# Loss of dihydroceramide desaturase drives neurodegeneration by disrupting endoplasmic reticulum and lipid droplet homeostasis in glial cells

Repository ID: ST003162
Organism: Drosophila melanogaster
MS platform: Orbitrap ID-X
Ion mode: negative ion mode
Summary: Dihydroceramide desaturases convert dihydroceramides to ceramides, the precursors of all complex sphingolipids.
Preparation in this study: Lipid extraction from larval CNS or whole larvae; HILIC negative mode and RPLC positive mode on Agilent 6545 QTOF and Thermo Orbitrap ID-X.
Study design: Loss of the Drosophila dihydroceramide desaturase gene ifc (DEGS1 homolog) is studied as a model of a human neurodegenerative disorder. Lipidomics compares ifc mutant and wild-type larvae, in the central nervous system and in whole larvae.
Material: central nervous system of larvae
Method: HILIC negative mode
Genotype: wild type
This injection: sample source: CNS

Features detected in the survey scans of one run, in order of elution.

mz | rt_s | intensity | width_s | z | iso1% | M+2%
136.051 | 235 | 6.1e3 | 37 | - | - | -
171.139 | 235 | 3.4e3 | 39 | - | - | -
165.040 | 235 | 3.1e3 | 11 | - | - | -
111.056 | 235 | 3.1e3 | 26 | - | - | -
131.036 | 235 | 3.0e3 | 22 | - | - | -
191.056 | 235 | 2.9e3 | 11 | - | - | -
134.036 | 235 | 2.7e3 | 28 | - | - | -
151.051 | 235 | 2.5e3 | 18 | - | - | -
111.937 | 235 | 2.3e3 | 26 | - | - | -
155.036 | 235 | 2.3e3 | 7 | - | - | -
229.072 | 235 | 2.2e3 | 93 | - | - | -
154.087 | 235 | 2.2e3 | 9 | - | - | -
159.066 | 235 | 2.2e3 | 37 | - | - | -
174.956 | 235 | 2.0e3 | 31 | - | - | -
209.030 | 235 | 1.9e3 | 22 | - | - | -
172.958 | 236 | 7.3e3 | 17 | - | - | -
89.024 | 236 | 6.9e3 | 31 | - | - | -
143.035 | 236 | 6.5e3 | 24 | - | - | -
112.004 | 236 | 3.8e3 | 41 | - | - | -
81.046 | 236 | 3.8e3 | 18 | - | - | -
132.057 | 236 | 3.2e3 | 22 | - | - | -
215.033 | 236 | 1.8e3 | 11 | - | - | -
166.052 | 238 | 2.1e4 | 28 | - | - | -
142.051 | 238 | 6.8e3 | 41 | - | - | -
101.024 | 238 | 6.0e3 | 20 | - | - | -
109.041 | 238 | 4.9e3 | 20 | - | - | -
85.004 | 238 | 3.6e3 | 13 | - | - | -
136.040 | 238 | 3.4e3 | 33 | - | - | -
156.057 | 238 | 2.9e3 | 26 | - | - | -
96.960 | 238 | 2.4e3 | 48 | - | - | -
173.045 | 238 | 2.2e3 | 20 | - | - | -
190.073 | 238 | 1.9e3 | 149 | - | - | -
146.025 | 238 | 1.9e3 | 24 | - | - | -
150.067 | 238 | 1.9e3 | 54 | - | - | -
82.030 | 240 | 9.8e3 | 167 | - | - | -
211.001 | 240 | 5.2e3 | 7 | - | - | -
171.067 | 240 | 5.1e3 | 78 | - | - | -
94.013 | 240 | 4.1e3 | 15 | - | - | -
162.031 | 240 | 3.8e3 | 31 | - | - | -
101.061 | 240 | 3.7e3 | 30 | - | - | -
